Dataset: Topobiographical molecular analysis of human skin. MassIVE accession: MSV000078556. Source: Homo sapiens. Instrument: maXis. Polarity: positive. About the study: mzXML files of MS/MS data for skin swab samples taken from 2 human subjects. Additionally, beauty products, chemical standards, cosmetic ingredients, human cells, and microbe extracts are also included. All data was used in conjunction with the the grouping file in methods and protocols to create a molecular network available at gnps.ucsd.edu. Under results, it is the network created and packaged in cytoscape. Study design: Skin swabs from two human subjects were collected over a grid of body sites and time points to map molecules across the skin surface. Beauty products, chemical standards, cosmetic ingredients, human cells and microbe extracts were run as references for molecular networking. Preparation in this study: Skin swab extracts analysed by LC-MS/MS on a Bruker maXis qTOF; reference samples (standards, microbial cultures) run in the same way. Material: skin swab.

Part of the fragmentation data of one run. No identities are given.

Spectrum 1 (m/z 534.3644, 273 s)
Large [over 20%]: 410.2259; 409.2244; 235.0995; 191.0727; 147.0474; 103.0187
Small [up to 20%]: 367.1784; 279.1229; 233.0842; 135.0823

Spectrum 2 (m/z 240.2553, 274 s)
Large [over 20%]: 163.0757; 105.0337
Small [up to 20%]: 228.1145; 183.1703; 165.1324; 165.0762; 164.0767; 156.1343; 142.0757; 106.0347

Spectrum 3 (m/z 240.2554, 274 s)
Large [over 20%]: 163.0755; 105.0335
Small [up to 20%]: 231.0970; 217.1207; 212.1223; 164.0789; 163.0286; 135.1216; 132.0628; 109.0989

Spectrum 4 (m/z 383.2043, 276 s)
Large [over 20%]: 381.1819; 325.1588; 323.1455; 310.1765; 235.1255; 105.0737
Small [up to 20%]: 259.1717; 215.1272; 133.1022; 122.1071

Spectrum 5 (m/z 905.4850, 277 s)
Large [over 20%]: 903.4563; 901.3135; 777.3528; 689.2920; 601.2562; 327.1374; 287.1648; 155.0735; 119.0906; 111.0423

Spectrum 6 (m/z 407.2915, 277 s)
Large [over 20%]: 405.2610; 405.2068; 389.2188; 315.1796; 304.1861; 261.0991; 248.1364; 182.1257; 139.0521; 135.0861

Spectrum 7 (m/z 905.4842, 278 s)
Large [over 20%]: 903.4487; 753.3594; 747.1236; 605.3315; 561.8875; 407.2747; 390.1902; 173.1245; 169.0803; 127.0434

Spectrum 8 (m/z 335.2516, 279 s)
Large [over 20%]: 333.3134; 333.2043; 317.2000; 311.0562; 263.1627; 193.1582; 191.0747; 150.0624; 149.0590; 116.9973

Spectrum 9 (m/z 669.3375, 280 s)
Large [over 20%]: 667.3528; 467.2329; 354.1973; 353.1953; 337.1085; 329.8658; 177.0924; 167.1109; 164.1095; 146.0949

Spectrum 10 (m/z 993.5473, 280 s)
Large [over 20%]: 602.6689; 575.1051; 543.2444; 434.2140; 411.2532; 339.1131; 332.9679; 329.1908; 155.0902; 127.0772

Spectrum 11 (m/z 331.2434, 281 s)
Large [over 20%]: 279.1970; 189.1123; 171.1020; 149.0594
Small [up to 20%]: 277.2161; 172.1052; 150.0642; 125.0962; 107.0817; 105.0344

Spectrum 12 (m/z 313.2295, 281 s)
Large [over 20%]: 279.1931; 149.0595
Small [up to 20%]: 295.2206; 261.1815; 235.2691; 195.0975; 189.1147; 171.1011; 125.0958; 105.0328

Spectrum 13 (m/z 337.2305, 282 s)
Large [over 20%]: 335.2168; 297.1600; 288.0789; 240.1001; 225.1184; 209.1174; 209.0784; 191.1078; 171.1031; 122.0709

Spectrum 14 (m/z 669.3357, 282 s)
Large [over 20%]: 667.3898; 667.2505; 477.2813; 427.0589; 366.1428; 337.1020; 313.0512; 181.1022; 169.1023; 135.0777

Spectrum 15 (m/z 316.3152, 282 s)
Large [over 20%]: 281.2647; 280.2634; 149.0590
Small [up to 20%]: 298.2749; 279.1917; 263.2345; 262.2514; 250.2508; 150.0628; 105.0340

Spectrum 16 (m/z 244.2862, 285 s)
Large [over 20%]: 228.0425; 211.0726; 210.0772; 183.1766; 178.1656; 155.0742; 154.0396; 147.1108; 146.9758; 145.0834

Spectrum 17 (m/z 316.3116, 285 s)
Large [over 20%]: 250.2515; 149.0599; 105.0321
Small [up to 20%]: 299.1922; 280.2601; 150.0652; 145.0705; 144.0759; 106.0360; 77.9969

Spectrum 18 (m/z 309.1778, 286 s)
Large [over 20%]: 307.1509; 291.1960; 273.1889; 267.0993; 255.0954; 162.0664; 161.0580; 147.0446; 133.0634; 109.0650

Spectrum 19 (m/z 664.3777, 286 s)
Large [over 20%]: 650.3115; 649.3047; 527.2504; 349.2049; 227.1276; 155.0710; 141.0727
Small [up to 20%]: 475.2521; 467.2161; 411.2350

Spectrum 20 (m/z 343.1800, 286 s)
Large [over 20%]: 163.0748; 105.0336
Small [up to 20%]: 306.2254; 293.2076; 289.1807; 261.1840; 240.2309; 164.0760; 157.1023; 119.0874

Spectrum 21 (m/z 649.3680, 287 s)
Large [over 20%]: 605.2798; 337.1021; 173.0792; 155.0706; 111.0435
Small [up to 20%]: 606.2847; 433.2050; 217.1073; 127.0762; 113.0591

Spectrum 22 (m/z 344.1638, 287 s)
Large [over 20%]: 273.0646; 251.0808; 163.0743; 155.0705; 105.0339
Small [up to 20%]: 309.2077; 255.0522; 181.0434; 164.0783; 92.0602

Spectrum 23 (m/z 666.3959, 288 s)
Large [over 20%]: 650.3097; 649.3067; 155.0711; 111.0440
Small [up to 20%]: 651.3154; 217.1058; 173.0802; 156.0733; 127.0753; 113.0603

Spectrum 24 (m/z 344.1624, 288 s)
Large [over 20%]: 163.0745; 105.0335
Small [up to 20%]: 325.2035; 311.2108; 291.1956; 251.0801; 240.2336; 164.0800; 155.0712; 149.0587

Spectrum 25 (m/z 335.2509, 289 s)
Large [over 20%]: 333.2005; 319.1950; 318.2165; 317.2074; 316.2873; 277.0996; 225.0678; 150.0623; 149.0579; 145.1256

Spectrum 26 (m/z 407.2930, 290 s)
Large [over 20%]: 405.2307; 405.1853; 390.2422; 389.2412; 313.1288; 285.1470; 125.0967; 121.0405; 105.0687; 93.0430

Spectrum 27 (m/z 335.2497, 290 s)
Large [over 20%]: 333.2020; 318.2354; 301.2252; 262.0963; 226.0980; 150.0612; 149.0558; 106.0401; 105.0346; 97.1068

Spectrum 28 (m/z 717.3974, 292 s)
Large [over 20%]: 688.4276; 440.6555; 363.1826; 295.1548; 259.1557; 241.1364; 185.0922; 122.0620; 121.1018; 111.0822

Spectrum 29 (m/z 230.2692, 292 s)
Large [over 20%]: 228.2681; 215.1683; 212.2375; 210.1233; 209.0784; 169.1172; 155.0701; 149.0607; 105.0353; 95.0875

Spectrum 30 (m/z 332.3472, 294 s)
Large [over 20%]: 294.2758; 150.0632; 149.0596; 105.0340
Small [up to 20%]: 326.1350; 297.1788; 279.2344; 264.2670; 223.0943; 106.0346

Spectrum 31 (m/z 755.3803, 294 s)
Large [over 20%]: 753.4317; 705.4272; 663.7571; 616.2902; 516.2274; 272.1733; 253.1558; 225.1124; 195.1128; 167.0822

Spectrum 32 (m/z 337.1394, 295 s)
Large [over 20%]: 335.2162; 335.1797; 303.2299; 241.0900; 221.9616; 215.0749; 207.1736; 203.0985; 124.9923; 123.0768

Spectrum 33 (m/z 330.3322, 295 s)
Large [over 20%]: 294.2789; 149.0601
Small [up to 20%]: 295.2768; 293.2075; 279.2250; 265.2139; 261.2181; 176.9865; 105.0317; 98.9844

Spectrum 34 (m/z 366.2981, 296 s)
Large [over 20%]: 349.2572; 348.2518
Small [up to 20%]: 350.2622; 279.1553; 269.1377; 254.1010; 212.1261; 210.1177; 197.0798; 147.1260

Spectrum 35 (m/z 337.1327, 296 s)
Large [over 20%]: 335.2157; 321.1670; 303.2299; 303.1553; 277.2152; 262.1606; 217.0770; 211.1245; 210.8906; 123.1165

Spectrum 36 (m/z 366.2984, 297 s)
Large [over 20%]: 349.2530; 348.2529
Small [up to 20%]: 350.2599; 229.1969; 212.1297; 179.1074; 170.0844; 137.1314; 127.0794; 95.0868

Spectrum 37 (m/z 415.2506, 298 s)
Large [over 20%]: 119.0854
Small [up to 20%]: 413.2244; 413.1912; 396.2872; 379.2498; 342.1956; 302.1300; 135.0814; 120.0899; 103.0557

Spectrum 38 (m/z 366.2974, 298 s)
Large [over 20%]: 349.2534; 348.2525; 347.2273; 243.0999; 170.0789
Small [up to 20%]: 303.1989; 237.0963; 233.1512; 163.1430; 143.1074

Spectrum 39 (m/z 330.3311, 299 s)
Large [over 20%]: 294.2765; 149.0594; 105.0333
Small [up to 20%]: 311.0598; 295.2804; 293.2160; 277.2067; 276.2692; 211.2026; 189.1119

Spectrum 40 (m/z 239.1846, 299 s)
Large [over 20%]: 163.0743; 105.0333
Small [up to 20%]: 237.2218; 168.0968; 164.0796; 163.1582; 138.0800; 123.0444; 106.0360; 95.0875

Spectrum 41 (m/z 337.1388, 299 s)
Large [over 20%]: 335.2154; 335.1807; 319.1795; 273.1900; 252.1555; 225.0825; 205.1153; 151.0387; 147.1180; 75.9056

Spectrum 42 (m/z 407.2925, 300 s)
Large [over 20%]: 390.2417; 389.2416; 389.1944; 121.0411
Small [up to 20%]: 392.2285; 345.1480; 325.6898; 273.1352; 239.1673; 95.0846

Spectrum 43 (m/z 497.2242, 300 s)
Large [over 20%]: 459.2670; 388.2026; 331.6700; 325.1339; 261.1097; 249.1461; 227.1875; 192.1784; 151.0753; 109.1003

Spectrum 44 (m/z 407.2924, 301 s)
Large [over 20%]: 405.2559; 405.2285; 390.2417; 389.2420; 365.1327; 319.1421; 205.1267; 180.0761; 121.0395; 119.0905

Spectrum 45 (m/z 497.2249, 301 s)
Large [over 20%]: 465.1789; 261.1099; 251.1275; 244.9147; 233.1055; 159.0923; 142.0472; 129.0504; 99.0384; 93.0722

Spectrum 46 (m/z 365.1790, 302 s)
Large [over 20%]: 363.2597; 349.2491; 349.1995; 348.2538; 249.1805; 228.1114; 221.9227; 209.1242; 135.0801
Small [up to 20%]: 95.0855

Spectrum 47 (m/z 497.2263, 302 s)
Large [over 20%]: 494.2686; 480.2895; 461.2904; 261.1093; 243.1338; 236.1358; 171.1237; 147.0842; 99.0443
Small [up to 20%]: 304.1826

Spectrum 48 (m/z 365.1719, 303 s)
Large [over 20%]: 363.2174; 348.2530; 333.1417; 243.0992; 237.9634; 209.1184; 193.1581; 167.0825; 138.9996; 121.0623

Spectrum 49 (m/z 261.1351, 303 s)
Large [over 20%]: 259.2038; 245.1512; 217.1589; 159.0295; 151.1046; 145.0991; 139.0712; 135.0824; 134.9391; 93.0702

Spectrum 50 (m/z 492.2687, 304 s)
Large [over 20%]: 341.1014; 193.0851; 149.0605; 117.0909; 105.0328
Small [up to 20%]: 475.1870; 293.1732; 265.1062; 194.0856; 150.0630

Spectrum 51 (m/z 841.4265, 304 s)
Large [over 20%]: 700.3234; 601.2579; 481.2060; 279.1763; 245.0671; 221.1313; 220.1283; 161.0948; 145.1039; 143.0839

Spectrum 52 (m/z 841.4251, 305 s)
Large [over 20%]: 837.4142; 687.3947; 526.3099; 519.2532; 481.2277; 279.1709; 237.1605; 193.1029; 141.0697; 95.0515

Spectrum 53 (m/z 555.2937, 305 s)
Large [over 20%]: 553.2535; 537.3467; 495.2197; 415.6517; 292.2005; 242.1376; 180.0815; 131.0874; 117.0705; 95.0855

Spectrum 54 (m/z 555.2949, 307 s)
Large [over 20%]: 552.2957; 537.3414; 495.2163; 485.3426; 399.2413; 261.1078; 147.0818; 143.1037; 131.0862; 117.0691

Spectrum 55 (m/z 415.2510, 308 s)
Large [over 20%]: 119.0859
Small [up to 20%]: 361.2373; 335.1735; 232.1786; 214.0874; 135.0802; 129.0514; 120.0882; 107.0857; 103.0516

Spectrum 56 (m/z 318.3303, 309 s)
Large [over 20%]: 316.3211; 301.2903; 300.2879; 283.2848; 282.2770; 145.0249
Small [up to 20%]: 307.1201; 264.2671; 218.9705; 135.1170

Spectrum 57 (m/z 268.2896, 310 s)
Large [over 20%]: 236.0846; 196.0662; 178.0578; 169.0513; 135.0793; 125.0957; 121.0973; 119.0840
Small [up to 20%]: 251.0590; 227.0861

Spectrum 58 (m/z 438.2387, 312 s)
Large [over 20%]: 436.2831; 436.1922; 435.2825; 298.1546; 284.1404; 252.1459; 174.1070; 156.0746; 121.0421; 105.0703

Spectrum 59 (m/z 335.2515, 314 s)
Large [over 20%]: 333.2080; 283.2061; 275.1948; 214.9582; 191.0719; 186.1133; 150.0651; 149.0592; 134.1089; 107.0375

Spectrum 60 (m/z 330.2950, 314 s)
Large [over 20%]: 295.2293; 277.2190; 149.0595; 105.0334
Small [up to 20%]: 296.2286; 171.1047; 150.0604; 139.1122; 137.1306; 109.0996

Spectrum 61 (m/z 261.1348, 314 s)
Large [over 20%]: 259.1699; 259.1302; 219.0941; 215.0982; 207.1793; 207.1375; 197.0435; 185.1527; 183.1415; 124.0448

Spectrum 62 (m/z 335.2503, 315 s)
Large [over 20%]: 333.2072; 333.1650; 318.2173; 310.1172; 262.0962; 235.1306; 181.1264; 181.0780; 150.0614; 149.0582

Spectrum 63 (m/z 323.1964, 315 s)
Large [over 20%]: 321.2025; 321.1097
Small [up to 20%]: 262.1413; 259.1625; 225.1780; 179.0850; 176.0816; 151.0746; 141.0963; 123.0812

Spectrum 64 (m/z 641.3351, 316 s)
Large [over 20%]: 639.3712; 403.2442; 339.7101; 261.1282; 199.1479; 173.1377; 165.0201; 157.1021; 143.0879; 129.0716

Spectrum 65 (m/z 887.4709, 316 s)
Large [over 20%]: 884.4401; 883.4309; 867.4099; 784.3262; 671.2961; 601.2410; 485.7985; 342.0742; 155.0720; 111.0403

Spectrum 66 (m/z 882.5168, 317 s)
Large [over 20%]: 866.4103; 865.4069; 217.1071; 173.0802; 155.0693
Small [up to 20%]: 219.1050; 156.0757; 149.0925; 147.0802; 111.0434

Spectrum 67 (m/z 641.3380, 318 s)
Large [over 20%]: 639.3289; 639.2866; 622.8673; 605.3952; 591.3295; 239.0965; 199.1435; 157.1011; 145.0680; 143.0820

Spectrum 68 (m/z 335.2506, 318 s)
Large [over 20%]: 333.2048; 333.1686; 297.0638; 292.1732; 252.1270; 240.1399; 181.0861; 151.1364; 150.0594; 105.0308

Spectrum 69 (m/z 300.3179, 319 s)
Large [over 20%]: 283.2822; 282.2784
Small [up to 20%]: 284.2778; 281.2154; 265.2745; 264.2663; 263.1563; 252.2668; 193.1969; 111.1157

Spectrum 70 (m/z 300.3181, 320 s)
Large [over 20%]: 283.2820; 282.2792
Small [up to 20%]: 281.2091; 264.2701; 257.2468; 252.2690; 211.2068; 178.0908; 141.0884; 125.1324

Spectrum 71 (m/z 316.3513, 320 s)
Large [over 20%]: 150.0639; 149.0599; 105.0334
Small [up to 20%]: 279.1937; 263.2281; 261.1071; 223.0616; 221.2391; 177.0957; 109.1065

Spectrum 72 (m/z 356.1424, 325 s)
Large [over 20%]: 149.0591; 105.0326
Small [up to 20%]: 354.0840; 337.2518; 324.1165; 324.0914; 259.1943; 197.0148; 163.0739; 160.9864

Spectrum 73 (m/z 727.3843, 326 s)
Large [over 20%]: 647.3206; 428.2158; 416.0674; 373.2319; 225.1640; 183.1167; 145.1006; 131.0925; 118.0686; 117.0653

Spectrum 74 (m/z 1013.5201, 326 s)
Large [over 20%]: 1010.4658; 714.3039; 713.3141; 653.2850; 593.2678; 451.2378; 248.1522; 234.1358; 207.1200; 193.1016

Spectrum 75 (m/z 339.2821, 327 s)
Large [over 20%]: 337.1048
Small [up to 20%]: 337.2368; 291.2496; 257.8387; 256.0730; 211.1418; 205.1865; 193.0808; 126.0950; 124.8678

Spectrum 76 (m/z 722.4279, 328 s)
Large [over 20%]: 646.3114; 645.3130; 405.2256; 345.2074; 225.1638
Small [up to 20%]: 647.3149; 196.1263; 183.1161; 143.0851; 119.0857

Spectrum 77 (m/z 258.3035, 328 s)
Large [over 20%]: 240.2650; 225.1643; 219.2089; 212.0761; 205.1267; 164.0729; 163.0790; 125.0960; 105.0342; 99.9328

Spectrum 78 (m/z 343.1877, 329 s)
Large [over 20%]: 164.0801; 163.0762; 105.0337
Small [up to 20%]: 341.2509; 296.9474; 281.1620; 263.1272; 187.0313; 151.1144; 106.0376

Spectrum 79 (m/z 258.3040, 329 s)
Large [over 20%]: 240.2637; 240.2334; 163.0742; 131.1095
Small [up to 20%]: 243.2186; 223.2011; 215.0340; 139.0723; 109.1003; 105.0341

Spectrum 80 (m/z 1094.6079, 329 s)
Large [over 20%]: 799.3597; 739.3289; 417.2424; 357.2126; 221.1295; 207.1171; 193.1009; 181.1048; 131.0830; 91.0537

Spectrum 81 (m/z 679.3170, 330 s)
Large [over 20%]: 365.1341; 338.1071; 337.1067
Small [up to 20%]: 675.4155; 623.3885; 533.1881; 374.0504; 366.1424; 339.1018; 122.0554

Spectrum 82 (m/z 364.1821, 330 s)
Large [over 20%]: 341.1920; 341.1328; 323.1197; 305.1136; 298.1786; 283.2128; 277.0761; 267.1677; 216.1755; 105.0310

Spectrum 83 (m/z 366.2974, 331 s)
Large [over 20%]: 359.1383; 348.2521; 341.1275; 333.2072; 306.1487; 288.1665; 231.1758; 209.0466; 161.0923; 158.0834

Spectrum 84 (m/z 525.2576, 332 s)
Large [over 20%]: 523.3212; 507.3692; 493.3089; 487.3419; 271.1835; 267.1223; 261.1153; 187.1467; 125.0613; 121.1004

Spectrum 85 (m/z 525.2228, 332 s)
Large [over 20%]: 523.3289; 522.7672; 504.3210; 474.3403; 374.2327; 341.2289; 229.0975; 223.1358; 215.1886; 194.0961

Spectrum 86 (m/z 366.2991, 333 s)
Large [over 20%]: 349.2573; 348.2544; 348.0688; 342.1220; 305.2275; 267.1572; 168.0864; 167.0389; 149.1314; 121.1017

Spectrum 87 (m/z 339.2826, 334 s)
Large [over 20%]: 337.1038
Small [up to 20%]: 337.2367; 327.2706; 307.1864; 277.1523; 250.1231; 211.0552; 207.0763; 193.0808; 101.0590

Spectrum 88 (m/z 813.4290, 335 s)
Large [over 20%]: 811.3432; 810.4124; 809.4124; 453.2350; 311.2003; 252.1814; 251.1790; 169.0984; 149.0561; 105.0712

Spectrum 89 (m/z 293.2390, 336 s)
Large [over 20%]: 291.1945; 275.2015; 223.1319; 151.1111
Small [up to 20%]: 257.1910; 247.2066; 170.1100; 159.1207; 133.0999; 109.1034

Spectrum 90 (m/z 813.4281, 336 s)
Large [over 20%]: 811.3879; 633.2915; 573.2720; 374.1502; 311.1975; 295.0862; 251.1785; 181.1021; 167.0821; 141.0684

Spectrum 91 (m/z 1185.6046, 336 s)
Large [over 20%]: 1125.4666; 1066.4747; 1065.4508; 1005.4315; 945.4057; 886.3790; 825.3704; 706.3395; 503.2829; 107.0518

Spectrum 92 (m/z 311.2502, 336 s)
Large [over 20%]: 296.2891; 294.2134; 293.2106
Small [up to 20%]: 295.2206; 293.1751; 275.1944; 247.2052; 209.1471; 137.1026; 133.0586

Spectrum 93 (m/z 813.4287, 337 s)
Large [over 20%]: 811.3274; 732.3683; 251.1813; 209.1284; 197.1320; 195.1195; 157.1028; 145.1003; 144.0806; 105.0711

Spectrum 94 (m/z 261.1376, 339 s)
Large [over 20%]: 230.9432; 199.1293; 180.0923; 177.0606; 172.1346; 153.0959; 109.1024; 99.0048; 97.0657; 93.0684

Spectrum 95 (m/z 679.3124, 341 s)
Large [over 20%]: 366.1389; 365.1354; 337.1048
Small [up to 20%]: 621.3002; 352.1212; 351.1184; 338.1057; 210.1087; 194.0988; 181.1182

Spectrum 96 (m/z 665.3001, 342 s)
Large [over 20%]: 352.1233; 351.1196; 337.1050
Small [up to 20%]: 663.3714; 630.3331; 372.2605; 338.1065; 289.1630; 285.1065; 159.0972

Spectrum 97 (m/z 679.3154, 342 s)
Large [over 20%]: 365.1347; 351.1196; 337.1051
Small [up to 20%]: 677.3922; 366.1401; 365.1928; 354.1264; 352.1206; 338.1067; 301.1317

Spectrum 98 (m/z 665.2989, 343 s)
Large [over 20%]: 352.1205; 351.1197; 338.1080; 337.1063
Small [up to 20%]: 662.3868; 637.5421; 553.6229; 352.1633; 293.1597; 149.0585

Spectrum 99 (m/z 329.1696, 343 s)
Large [over 20%]: 163.0749; 149.0603; 119.0489; 105.0344
Small [up to 20%]: 296.2967; 241.1146; 167.1391; 120.0504; 95.0875; 95.0506

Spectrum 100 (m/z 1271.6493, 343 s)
Large [over 20%]: 1212.5114; 1211.5031; 1152.4861; 1151.4869; 1091.4591; 1031.4537; 911.4002; 791.3747; 469.2778; 151.0777

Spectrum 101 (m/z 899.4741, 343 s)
Large [over 20%]: 780.3508; 405.1267; 337.2161; 277.1961; 235.1469; 197.1296; 193.1036; 155.0891; 121.1010; 119.0855

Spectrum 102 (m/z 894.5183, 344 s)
Large [over 20%]: 892.5226; 818.3931; 817.3798; 599.2824; 457.2623; 277.1917; 196.1235; 131.0854; 117.0670; 105.0717

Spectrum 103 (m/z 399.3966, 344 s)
Large [over 20%]: 297.2993; 296.2951
Small [up to 20%]: 371.7199; 318.1447; 298.3012; 228.0874; 199.1030; 197.0155; 163.0820; 137.0957

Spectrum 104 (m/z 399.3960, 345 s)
Large [over 20%]: 297.2981; 296.2950
Small [up to 20%]: 383.2743; 379.2405; 337.2626; 311.1864; 298.3035; 292.2990; 209.1198; 149.1071

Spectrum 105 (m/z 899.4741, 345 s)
Large [over 20%]: 818.3758; 659.3068; 599.2780; 479.2446; 337.2191; 235.1479; 221.1300; 197.1310; 195.1151; 145.0995

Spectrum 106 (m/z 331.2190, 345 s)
Large [over 20%]: 149.0594
Small [up to 20%]: 322.9684; 189.1720; 181.0688; 151.0704; 150.0620; 139.1146; 109.0733; 106.0375; 105.0345

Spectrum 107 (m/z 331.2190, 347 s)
Large [over 20%]: 149.0597; 105.0344
Small [up to 20%]: 329.2389; 295.2299; 289.1485; 211.1968; 187.0749; 179.1037; 178.1019; 150.0637

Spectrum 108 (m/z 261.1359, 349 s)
Large [over 20%]: 259.2766; 238.0064; 217.0739; 181.0754; 153.8495; 137.0980; 131.0890; 125.0945; 109.9805; 105.0758

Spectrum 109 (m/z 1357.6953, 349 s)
Large [over 20%]: 1353.5999; 1298.5410; 1297.5361; 1239.5256; 1238.5228; 1237.5284; 1177.4952; 1117.4854; 1057.4552; 998.4327

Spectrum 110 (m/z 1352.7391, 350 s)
Large [over 20%]: 1297.5402; 1237.5320; 1177.5085; 1057.5081; 555.3087; 496.2889; 433.2383; 298.1752; 261.1648; 167.0857

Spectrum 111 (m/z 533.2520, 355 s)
Large [over 20%]: 503.1371; 362.1272
Small [up to 20%]: 504.1384; 400.1135; 399.1147; 381.0995; 364.1290; 363.1288; 163.0762; 105.0333

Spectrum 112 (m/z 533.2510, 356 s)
Large [over 20%]: 531.3640; 362.1273
Small [up to 20%]: 504.1447; 503.1397; 399.1135; 363.1237; 362.0426; 359.0750; 139.1122; 105.0344

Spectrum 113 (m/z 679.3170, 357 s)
Large [over 20%]: 365.1348; 337.1056
Small [up to 20%]: 502.7278; 366.1399; 365.0927; 339.1089; 338.1071; 335.2162; 281.1452; 213.0935

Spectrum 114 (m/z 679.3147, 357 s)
Large [over 20%]: 365.1353; 338.1080; 337.1052
Small [up to 20%]: 471.2234; 441.2151; 381.2047; 367.1359; 366.1400; 355.1528; 212.1339

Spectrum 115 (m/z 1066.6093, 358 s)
Large [over 20%]: 989.4649; 651.3342; 329.2231; 261.1636; 232.1259; 195.1108; 193.0958; 192.0901; 180.0940; 167.0887

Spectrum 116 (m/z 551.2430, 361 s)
Large [over 20%]: 193.0871; 150.0627; 149.0591; 105.0329
Small [up to 20%]: 435.7602; 385.1195; 341.1002; 194.0926; 163.0732; 115.9607

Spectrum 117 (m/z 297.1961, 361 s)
Large [over 20%]: 275.2586; 267.0520; 260.2002; 257.2469; 249.0373; 226.0529; 217.0943; 163.1098; 153.1227; 106.0379

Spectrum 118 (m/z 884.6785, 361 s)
Large [over 20%]: 868.5742; 706.6909; 510.3800; 325.8690; 309.1862; 287.1709; 283.1692; 277.2127; 233.1924; 149.1361
